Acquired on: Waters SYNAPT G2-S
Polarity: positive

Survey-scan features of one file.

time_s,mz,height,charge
848,291.136,4.8e2,-
848,129.101,2.6e2,-
850,492.273,5.0e2,-
851,545.331,2.6e2,-
851,331.713,3.5e2,-
851,205.159,4.5e2,-
851,365.220,2.8e2,-
852,386.747,3.1e2,-
852,279.090,3.0e2,-
852,365.724,3.1e2,-
852,234.001,2.8e2,-
853,171.147,4.8e2,-
853,331.206,3.4e2,-
853,229.044,2.7e2,-
854,342.717,4.5e2,-
855,308.228,2.5e2,-
855,175.622,2.9e2,-
856,158.995,3.7e2,-
856,491.269,5.1e2,-
856,386.747,2.8e2,-
857,331.711,2.7e2,-
857,343.224,3.5e2,-
857,187.124,2.9e2,-
858,342.717,4.7e2,2
858,446.263,4.8e2,-
858,365.223,4.0e2,2
859,448.253,2.6e2,-
859,158.995,3.5e2,-
859,448.247,2.8e2,1
859,284.325,2.6e2,-
860,446.262,4.9e2,-
860,365.224,3.5e2,-
860,331.211,4.9e2,-
860,139.122,3.0e2,-
860,175.625,4.4e2,-
860,269.219,3.7e2,-
860,252.193,2.6e2,-
861,513.305,3.3e2,-
861,142.033,3.9e2,-
863,446.262,5.0e2,-
864,124.024,4.0e2,-
864,129.101,3.9e2,-
864,342.720,3.4e2,-
864,308.228,2.7e2,-
866,59.060,2.7e2,-
866,175.625,2.7e2,-
866,331.208,3.5e2,-
866,448.247,2.9e2,-
866,343.223,2.9e2,-
867,205.159,3.1e2,-
867,343.218,4.0e2,-
867,513.302,3.7e2,-
868,170.127,5.0e2,-
868,279.087,2.9e2,-
870,331.210,4.4e2,-
870,284.325,2.9e2,-
870,129.102,2.9e2,-
870,142.033,3.7e2,-
870,343.223,2.5e2,-
870,492.276,3.3e2,-
870,513.305,2.7e2,-
871,329.247,2.9e2,-
872,158.996,3.2e2,-
872,365.223,2.6e2,-
872,230.245,3.6e2,-
872,342.719,4.0e2,-
873,279.088,2.7e2,-
874,342.717,4.0e2,-
875,343.221,3.4e2,-
875,158.995,3.8e2,-
877,205.158,3.3e2,-
877,101.007,2.7e2,-
877,448.250,4.0e2,-
877,82.997,3.6e2,-
877,325.210,3.5e2,-
877,171.147,3.9e2,-
877,514.288,3.9e2,-
878,171.111,3.2e2,-
878,463.243,2.5e2,-
879,448.250,3.3e2,-
879,329.246,3.8e2,-
880,331.209,4.2e2,-
880,171.147,3.4e2,-
880,158.996,4.3e2,-
883,140.001,3.6e2,-
883,230.244,3.0e2,-
883,279.091,3.8e2,-
883,125.025,2.8e2,-
884,308.706,2.8e2,-
885,101.008,2.7e2,-
885,175.624,3.3e2,-
885,343.223,3.1e2,-
886,365.222,2.9e2,-
886,129.101,3.7e2,-
886,545.330,3.5e2,-
887,325.210,3.1e2,-
887,513.302,3.0e2,-
887,448.255,4.2e2,-
887,284.325,3.3e2,-
888,503.277,3.1e2,-
888,139.124,3.1e2,-
888,331.210,4.8e2,-
888,329.246,3.2e2,-
890,342.716,4.0e2,-
890,218.184,2.7e2,-
891,448.248,3.6e2,-
891,386.745,2.8e2,2
892,230.244,3.0e2,-
892,264.229,4.7e2,-
893,386.745,3.1e2,-
893,448.253,2.9e2,-
893,139.122,3.4e2,-
893,126.021,3.0e2,-
893,218.183,2.8e2,-
893,147.009,2.5e2,-
894,308.704,2.9e2,-
895,514.286,3.9e2,-
895,331.712,3.8e2,-
895,157.974,3.1e2,-
896,308.228,2.6e2,-
896,142.033,3.7e2,-
896,545.325,3.0e2,-
896,140.000,3.2e2,-
897,59.060,2.6e2,-
898,365.220,3.1e2,-
898,142.033,3.9e2,-
899,343.218,2.8e2,-
899,266.220,4.4e2,-
900,448.245,2.8e2,-
900,325.211,2.7e2,-
901,279.089,3.3e2,-
902,514.286,3.1e2,-
902,218.183,2.9e2,-
902,331.211,4.8e2,-
904,139.123,3.8e2,-
904,492.278,3.2e2,-
904,343.222,2.9e2,-
904,386.743,2.7e2,-
905,343.217,3.3e2,-
905,325.207,3.9e2,-
905,329.246,3.3e2,-
906,171.148,4.5e2,-
906,230.245,3.3e2,-
906,325.208,3.5e2,-
907,142.034,3.6e2,-
907,342.714,3.5e2,-
908,448.248,3.5e2,-
909,230.245,2.8e2,-
909,492.276,3.0e2,-
910,311.215,3.0e2,-
910,142.034,3.6e2,-
910,158.011,2.7e2,-
911,59.060,2.9e2,-
911,446.267,3.8e2,-
911,140.001,3.3e2,-
912,154.976,2.6e2,-
912,230.245,3.8e2,-
912,104.069,3.1e2,-
912,129.101,3.0e2,-
912,142.036,3.9e2,-
912,386.742,3.4e2,-
912,279.087,2.7e2,-
913,329.247,3.6e2,1
913,284.324,2.9e2,-
914,331.207,4.0e2,-
914,140.002,3.2e2,-
914,121.096,3.2e2,-
918,279.094,2.7e2,-
918,170.131,5.1e2,-
918,329.254,2.8e2,-
919,345.093,2.6e2,-
919,143.080,2.7e2,-
919,140.004,3.5e2,-
919,139.125,2.6e2,-
919,492.284,3.2e2,-
920,308.712,2.5e2,-
920,329.249,2.7e2,-
920,345.090,3.7e2,-
920,514.303,2.9e2,-
920,158.998,4.2e2,-
920,171.150,4.0e2,-
921,291.141,4.9e2,-
922,142.036,3.0e2,-
922,329.254,4.0e2,-
922,331.218,3.2e2,-
922,104.072,4.4e2,-
922,157.134,2.7e2,-
922,129.104,3.5e2,-
923,157.976,2.7e2,-
923,59.061,2.9e2,-
923,171.115,3.0e2,-
924,492.286,3.0e2,-
925,143.081,2.6e2,-
925,143.022,3.6e2,-
925,331.216,2.9e2,-
926,386.747,3.8e2,-
926,446.264,2.6e2,-
926,448.259,3.1e2,-
927,386.752,3.6e2,-
927,492.286,3.6e2,-
927,325.218,3.3e2,-
928,142.036,3.2e2,-
928,158.999,4.5e2,-
928,185.167,2.9e2,-
929,230.250,3.7e2,-
931,329.254,4.0e2,-
931,279.095,3.5e2,1
932,386.752,3.9e2,2
932,59.062,2.5e2,-
933,230.251,4.0e2,-
933,171.151,4.0e2,-
934,104.072,4.7e2,-
934,185.167,3.3e2,-
934,448.260,4.7e2,-
935,492.284,3.3e2,-
935,514.300,3.2e2,-
935,158.015,3.0e2,-
935,279.099,2.7e2,-
936,331.217,4.1e2,-
936,230.250,4.1e2,-
937,142.038,3.7e2,-
937,171.150,3.9e2,-
937,121.099,2.6e2,-
937,154.979,2.6e2,-
939,59.062,4.2e2,-
939,331.215,4.6e2,-
939,279.096,3.0e2,-
939,477.265,2.6e2,-
940,492.286,4.0e2,-
940,143.080,3.5e2,-
940,129.103,3.2e2,-
940,331.219,2.9e2,-
940,124.026,5.0e2,-
941,171.115,2.8e2,-
941,158.015,2.8e2,-
942,104.072,2.9e2,-
942,205.165,2.8e2,-
942,171.151,3.4e2,-
943,343.232,2.7e2,-
944,446.274,4.1e2,1
945,142.037,3.6e2,-
945,139.125,3.1e2,-
945,331.221,3.6e2,-
945,386.752,3.0e2,-
948,230.249,4.7e2,-
948,124.026,4.5e2,-
948,342.725,3.7e2,-
948,143.021,2.6e2,-
948,492.291,2.7e2,-
949,230.252,5.1e2,-
950,329.255,3.2e2,1
950,285.338,3.5e2,-
950,331.217,2.7e2,-
951,329.251,4.1e2,-
951,398.262,3.5e2,-
951,492.285,3.8e2,-
952,309.257,4.0e2,-
952,143.022,2.8e2,-
952,140.004,3.9e2,-
953,415.271,3.9e2,-
953,158.998,4.6e2,-
953,448.262,3.5e2,-
953,329.254,3.4e2,-
953,448.259,3.2e2,-
953,325.218,3.0e2,-
954,303.216,2.7e2,-
954,331.212,2.9e2,-
954,129.104,3.5e2,-
955,230.251,3.8e2,1
955,124.027,3.6e2,-
955,325.214,2.6e2,-
955,104.073,3.3e2,-
956,329.257,2.8e2,-
956,331.217,4.7e2,-
956,158.014,3.5e2,-
956,139.124,2.9e2,-
956,446.274,4.6e2,-
958,329.253,2.7e2,-
958,291.137,3.9e2,-
959,463.222,4.1e2,-
959,142.037,2.6e2,-
959,343.229,3.3e2,-
960,171.116,2.9e2,-
960,331.220,2.8e2,-
960,521.274,4.9e2,-
960,143.022,2.7e2,-
960,303.212,2.8e2,-
961,185.167,3.9e2,-
961,202.193,2.9e2,-
961,129.104,3.3e2,-
962,285.339,2.7e2,-
963,158.998,4.3e2,-
963,230.251,3.6e2,-
963,331.220,3.4e2,-
963,325.217,2.8e2,-
964,167.157,3.4e2,-
964,446.277,2.8e2,-
965,503.325,3.0e2,-
965,279.096,3.8e2,-
965,303.213,3.1e2,-
966,280.242,4.4e2,-
966,230.252,3.5e2,-
967,331.218,3.9e2,-
967,129.104,3.2e2,-
968,446.276,3.8e2,-
968,325.217,3.2e2,-
968,230.249,2.8e2,-
968,280.242,2.6e2,-
968,167.157,3.0e2,-
968,171.151,4.1e2,-
969,140.004,3.1e2,-
969,492.286,3.0e2,-
969,448.267,2.6e2,-
970,202.194,3.5e2,-
972,448.258,3.5e2,-
972,386.750,3.0e2,-
973,158.014,3.3e2,-
973,503.328,2.7e2,-
974,279.097,4.2e2,-
974,331.217,4.8e2,-
974,143.021,3.9e2,-
975,285.338,2.6e2,-
975,386.751,3.2e2,-
975,329.257,3.4e2,-
975,514.299,3.0e2,-
976,59.062,2.9e2,-
976,303.215,3.3e2,-
977,124.026,5.0e2,-
977,492.287,4.0e2,-
978,171.151,3.9e2,-
978,158.015,4.2e2,-
978,303.213,3.0e2,-
980,503.327,2.6e2,-
981,343.232,2.8e2,-
981,386.752,4.0e2,-
981,331.719,2.8e2,-
981,139.125,2.9e2,-
981,342.725,3.2e2,-
982,329.254,4.7e2,-
982,303.213,3.1e2,-
982,158.014,2.8e2,-
982,492.284,4.9e2,-
982,331.217,3.7e2,-
983,331.215,4.5e2,-
984,492.288,3.7e2,-
984,154.980,2.7e2,-
985,303.212,4.4e2,-
985,129.104,4.2e2,-
986,447.276,2.7e2,-
986,448.258,3.6e2,1
987,343.230,3.3e2,-
987,244.644,3.1e2,-
987,295.228,2.5e2,-
988,386.753,4.4e2,-
988,492.281,3.1e2,-
988,285.337,3.0e2,-
989,171.151,4.2e2,-
989,448.261,2.6e2,-
989,217.107,2.6e2,-
989,158.014,3.5e2,-
989,325.219,3.0e2,-
990,503.328,3.6e2,-
990,330.257,2.6e2,-
990,331.213,2.6e2,-
991,143.020,3.8e2,-
991,303.215,2.6e2,-
992,387.250,2.8e2,-
992,303.211,3.1e2,-
993,142.036,3.0e2,-
993,325.216,2.9e2,-
993,143.020,3.2e2,-
993,331.718,2.6e2,-
995,129.104,3.7e2,-
995,448.257,4.2e2,-
996,279.094,3.7e2,-
997,285.338,3.3e2,-
997,446.269,4.2e2,-
997,492.284,3.6e2,-
999,343.232,2.9e2,-
999,279.097,2.5e2,-
999,240.210,3.0e2,-
999,332.336,3.0e2,-
1000,513.316,2.6e2,-
1000,185.168,2.6e2,-
1000,448.262,3.3e2,-
1001,492.288,3.3e2,1
1001,331.214,3.6e2,-
1001,448.255,2.8e2,-
1001,492.282,2.9e2,-
1001,158.997,3.9e2,-
1001,158.017,3.0e2,-
1002,143.020,3.4e2,-
1002,342.724,2.9e2,-
1002,386.752,4.2e2,-
1002,503.322,3.5e2,-
1003,448.259,4.5e2,-
1005,285.338,4.0e2,-
1005,124.025,4.5e2,-
1006,343.232,3.0e2,-
1006,139.125,3.0e2,-
